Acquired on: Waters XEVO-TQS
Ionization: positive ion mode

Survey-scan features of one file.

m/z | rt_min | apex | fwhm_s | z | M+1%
490.922 | 6.30 | 8.0e7 | 6 | - | -
535.548 | 6.30 | 8.0e7 | 6 | - | -
699.894 | 6.30 | 8.0e7 | 8 | - | -
469.858 | 6.30 | 8.0e7 | 6 | - | -
469.026 | 6.30 | 8.0e7 | 6 | - | -
700.918 | 6.30 | 7.9e7 | 8 | - | -
468.833 | 6.30 | 7.9e7 | 6 | - | -
612.184 | 6.30 | 7.8e7 | 8 | - | -
700.790 | 6.30 | 7.8e7 | 8 | - | -
745.285 | 6.30 | 7.7e7 | 8 | - | -
656.615 | 6.30 | 7.7e7 | 8 | - | -
490.986 | 6.30 | 7.7e7 | 6 | - | -
513.139 | 6.30 | 7.6e7 | 6 | - | -
612.120 | 6.30 | 7.6e7 | 8 | - | -
833.185 | 6.30 | 7.6e7 | 6 | - | -
612.248 | 6.30 | 7.6e7 | 8 | - | -
832.929 | 6.30 | 7.5e7 | 6 | - | -
789.587 | 6.30 | 7.5e7 | 6 | - | -
513.779 | 6.30 | 7.5e7 | 6 | - | -
447.128 | 6.30 | 7.5e7 | 6 | - | -
832.993 | 6.30 | 7.5e7 | 8 | - | -
612.312 | 6.30 | 7.5e7 | 8 | - | -
612.376 | 6.30 | 7.4e7 | 8 | - | -
535.420 | 6.30 | 7.4e7 | 6 | - | -
833.313 | 6.30 | 7.4e7 | 6 | - | -
491.947 | 6.30 | 7.4e7 | 6 | - | -
831.968 | 6.30 | 7.3e7 | 6 | - | -
491.883 | 6.30 | 7.3e7 | 6 | - | -
833.057 | 6.30 | 7.3e7 | 6 | - | -
701.046 | 6.30 | 7.3e7 | 8 | - | -
513.011 | 6.30 | 7.3e7 | 6 | - | -
513.843 | 6.30 | 7.3e7 | 6 | - | -
655.911 | 6.30 | 7.2e7 | 8 | - | -
535.484 | 6.30 | 7.2e7 | 6 | - | -
743.876 | 6.30 | 7.1e7 | 8 | - | -
745.349 | 6.30 | 7.1e7 | 8 | - | -
833.505 | 6.30 | 7.1e7 | 6 | - | -
833.377 | 6.30 | 7.1e7 | 6 | - | -
745.477 | 6.30 | 7.1e7 | 6 | - | -
700.982 | 6.30 | 7.1e7 | 8 | - | -
469.922 | 6.30 | 7.1e7 | 6 | - | -
789.523 | 6.30 | 7.0e7 | 6 | - | -
701.174 | 6.30 | 7.0e7 | 8 | - | -
701.110 | 6.30 | 6.9e7 | 8 | - | -
612.440 | 6.30 | 6.9e7 | 8 | - | -
469.986 | 6.30 | 6.9e7 | 6 | - | -
833.441 | 6.30 | 6.9e7 | 6 | - | -
612.504 | 6.30 | 6.9e7 | 8 | - | -
535.292 | 6.30 | 6.9e7 | 6 | - | -
535.676 | 6.30 | 6.8e7 | 6 | - | -
492.011 | 6.30 | 6.8e7 | 6 | - | -
490.858 | 6.30 | 6.8e7 | 6 | - | -
789.651 | 6.30 | 6.8e7 | 6 | - | -
513.075 | 6.30 | 6.6e7 | 6 | - | -
447.064 | 6.30 | 6.6e7 | 6 | - | -
513.907 | 6.30 | 6.5e7 | 6 | - | -
701.238 | 6.30 | 6.5e7 | 8 | - | -
745.413 | 6.30 | 6.5e7 | 6 | - | -
535.228 | 6.30 | 6.5e7 | 6 | - | -
612.056 | 6.30 | 6.5e7 | 8 | - | -
656.743 | 6.30 | 6.5e7 | 8 | - | -
699.830 | 6.30 | 6.4e7 | 8 | - | -
447.769 | 6.30 | 6.4e7 | 6 | - | -
701.302 | 6.30 | 6.3e7 | 8 | - | -
468.769 | 6.30 | 6.3e7 | 6 | - | -
535.356 | 6.30 | 6.2e7 | 6 | - | -
701.431 | 6.30 | 6.2e7 | 8 | - | -
612.568 | 6.30 | 6.2e7 | 8 | - | -
611.992 | 6.30 | 6.2e7 | 8 | - | -
612.632 | 6.30 | 6.0e7 | 8 | - | -
447.833 | 6.30 | 6.0e7 | 6 | - | -
656.808 | 6.30 | 5.9e7 | 8 | - | -
446.872 | 6.30 | 5.9e7 | 6 | - | -
513.972 | 6.30 | 5.8e7 | 12 | - | -
447.000 | 6.30 | 5.8e7 | 6 | - | -
745.541 | 6.30 | 5.8e7 | 8 | - | -
787.858 | 6.30 | 5.7e7 | 6 | - | -
656.935 | 6.30 | 5.7e7 | 8 | - | -
833.633 | 6.30 | 5.7e7 | 6 | - | -
490.794 | 6.30 | 5.7e7 | 6 | - | -
833.569 | 6.30 | 5.7e7 | 6 | - | -
492.075 | 6.30 | 5.7e7 | 6 | - | -
656.679 | 6.30 | 5.7e7 | 8 | - | -
470.050 | 6.30 | 5.6e7 | 6 | - | -
701.366 | 6.30 | 5.6e7 | 8 | - | -
611.928 | 6.30 | 5.5e7 | 8 | - | -
789.715 | 6.30 | 5.5e7 | 6 | - | -
535.740 | 6.30 | 5.5e7 | 6 | - | -
656.871 | 6.30 | 5.4e7 | 8 | - | -
657.000 | 6.30 | 5.4e7 | 8 | - | -
833.697 | 6.30 | 5.4e7 | 6 | - | -
512.883 | 6.30 | 5.3e7 | 6 | - | -
470.114 | 6.30 | 5.3e7 | 6 | - | -
446.936 | 6.30 | 5.3e7 | 6 | - | -
492.139 | 6.30 | 5.3e7 | 6 | - | -
535.804 | 6.30 | 5.2e7 | 6 | - | -
657.064 | 6.30 | 5.1e7 | 8 | - | -
655.847 | 6.30 | 5.1e7 | 8 | - | -
612.696 | 6.30 | 5.1e7 | 8 | - | -
557.572 | 6.30 | 5.1e7 | 6 | - | -
514.036 | 6.30 | 5.0e7 | 6 | - | -
557.508 | 6.30 | 4.9e7 | 6 | - | -
612.824 | 6.30 | 4.8e7 | 8 | - | -
833.761 | 6.30 | 4.8e7 | 6 | - | -
657.256 | 6.30 | 4.8e7 | 8 | - | -
831.904 | 6.30 | 4.7e7 | 6 | - | -
657.192 | 6.30 | 4.7e7 | 8 | - | -
612.760 | 6.30 | 4.6e7 | 8 | - | -
557.380 | 6.30 | 4.4e7 | 6 | - | -
611.864 | 6.30 | 4.4e7 | 8 | - | -
568.136 | 6.30 | 4.4e7 | 8 | - | -
657.128 | 6.30 | 4.4e7 | 8 | - | -
568.264 | 6.30 | 4.3e7 | 8 | - | -
535.100 | 6.30 | 4.2e7 | 6 | - | -
701.623 | 6.30 | 4.2e7 | 8 | - | -
612.888 | 6.30 | 4.1e7 | 8 | - | -
612.952 | 6.30 | 4.1e7 | 8 | - | -
568.328 | 6.30 | 4.1e7 | 8 | - | -
557.316 | 6.30 | 4.1e7 | 6 | - | -
657.320 | 6.30 | 4.1e7 | 8 | - | -
568.456 | 6.30 | 4.1e7 | 8 | - | -
492.267 | 6.30 | 4.0e7 | 6 | - | -
557.636 | 6.30 | 4.0e7 | 6 | - | -
613.016 | 6.30 | 3.9e7 | 12 | - | -
568.392 | 6.30 | 3.9e7 | 8 | - | -
514.164 | 6.30 | 3.9e7 | 6 | - | -
534.908 | 6.30 | 3.9e7 | 6 | - | -
568.008 | 6.30 | 3.9e7 | 8 | - | -
568.200 | 6.30 | 3.8e7 | 8 | - | -
568.072 | 6.30 | 3.8e7 | 8 | - | -
557.252 | 6.30 | 3.7e7 | 6 | - | -
470.242 | 6.30 | 3.7e7 | 6 | - | -
657.384 | 6.30 | 3.7e7 | 8 | - | -
613.080 | 6.30 | 3.6e7 | 8 | - | -
833.953 | 6.30 | 3.6e7 | 6 | - | -
557.700 | 6.30 | 3.6e7 | 6 | - | -
567.944 | 6.30 | 3.6e7 | 8 | - | -
568.520 | 6.30 | 3.6e7 | 8 | - | -
833.825 | 6.30 | 3.5e7 | 6 | - | -
611.800 | 6.30 | 3.5e7 | 8 | - | -
557.892 | 6.30 | 3.5e7 | 6 | - | -
492.331 | 6.30 | 3.4e7 | 6 | - | -
557.956 | 6.30 | 3.3e7 | 6 | - | -
536.060 | 6.30 | 3.3e7 | 6 | - | -
657.512 | 6.30 | 3.3e7 | 8 | - | -
613.144 | 6.30 | 3.2e7 | 8 | - | -
568.584 | 6.30 | 3.2e7 | 8 | - | -
833.889 | 6.30 | 3.1e7 | 6 | - | -
567.880 | 6.30 | 3.1e7 | 8 | - | -
534.844 | 6.30 | 3.1e7 | 6 | - | -
613.208 | 6.30 | 3.0e7 | 10 | - | -
579.532 | 6.30 | 2.8e7 | 6 | - | -
701.879 | 6.30 | 2.8e7 | 8 | - | -
558.020 | 6.30 | 2.7e7 | 6 | - | -
568.712 | 6.30 | 2.7e7 | 8 | - | -
613.272 | 6.30 | 2.7e7 | 6 | - | -
568.648 | 6.30 | 2.7e7 | 8 | - | -
514.356 | 6.30 | 2.5e7 | 6 | - | -
568.776 | 6.30 | 2.5e7 | 12 | - | -
568.904 | 6.30 | 2.2e7 | 8 | - | -
569.032 | 6.30 | 1.9e7 | 8 | - | -
235.827 | 6.37 | 1.1e7 | 114 | - | -
233.906 | 6.41 | 1.1e7 | 12 | - | -
233.778 | 6.44 | 1.0e7 | 12 | - | -
278.666 | 6.44 | 7.9e6 | 29 | - | -
343.402 | 6.44 | 7.8e6 | 8 | - | -
344.683 | 6.44 | 6.7e6 | 10 | - | -
147.134 | 6.47 | 9.4e7 | 77 | - | -
146.942 | 6.47 | 9.1e7 | 80 | - | -
147.198 | 6.47 | 8.9e7 | 61 | - | -
146.750 | 6.47 | 8.9e7 | 84 | - | -
146.622 | 6.47 | 7.8e7 | 84 | - | -
147.326 | 6.47 | 7.2e7 | 12 | - | -
145.533 | 6.47 | 3.1e7 | 10 | - | -
58.499 | 6.47 | 2.1e7 | 12 | - | -
60.100 | 6.47 | 1.6e7 | 16 | - | -
145.597 | 6.47 | 1.5e7 | 10 | - | -
144.252 | 6.47 | 1.5e7 | 10 | - | -
145.918 | 6.47 | 1.4e7 | 12 | - | -
59.651 | 6.47 | 1.4e7 | 12 | - | -
219.626 | 6.47 | 1.3e7 | 18 | - | -
145.725 | 6.47 | 1.2e7 | 10 | - | -
234.034 | 6.47 | 1.1e7 | 10 | - | -
181.075 | 6.47 | 1.1e7 | 12 | - | -
236.019 | 6.47 | 1.0e7 | 12 | - | -
181.139 | 6.47 | 9.4e6 | 10 | - | -
181.203 | 6.47 | 9.2e6 | 10 | - | -
83.284 | 6.47 | 8.4e6 | 10 | - | -
179.218 | 6.47 | 8.3e6 | 10 | - | -
235.571 | 6.47 | 7.6e6 | 10 | - | -
343.466 | 6.47 | 6.6e6 | 8 | - | -
146.878 | 6.51 | 9.5e7 | 84 | - | -
147.070 | 6.51 | 9.5e7 | 77 | - | -
147.006 | 6.51 | 9.1e7 | 90 | - | -
144.445 | 6.51 | 8.6e7 | 98 | - | -
147.262 | 6.51 | 8.1e7 | 65 | - | -
146.558 | 6.51 | 7.4e7 | 61 | - | -
145.469 | 6.51 | 6.8e7 | 10 | - | -
146.494 | 6.51 | 6.1e7 | 57 | - | -
147.390 | 6.51 | 5.5e7 | 14 | - | -
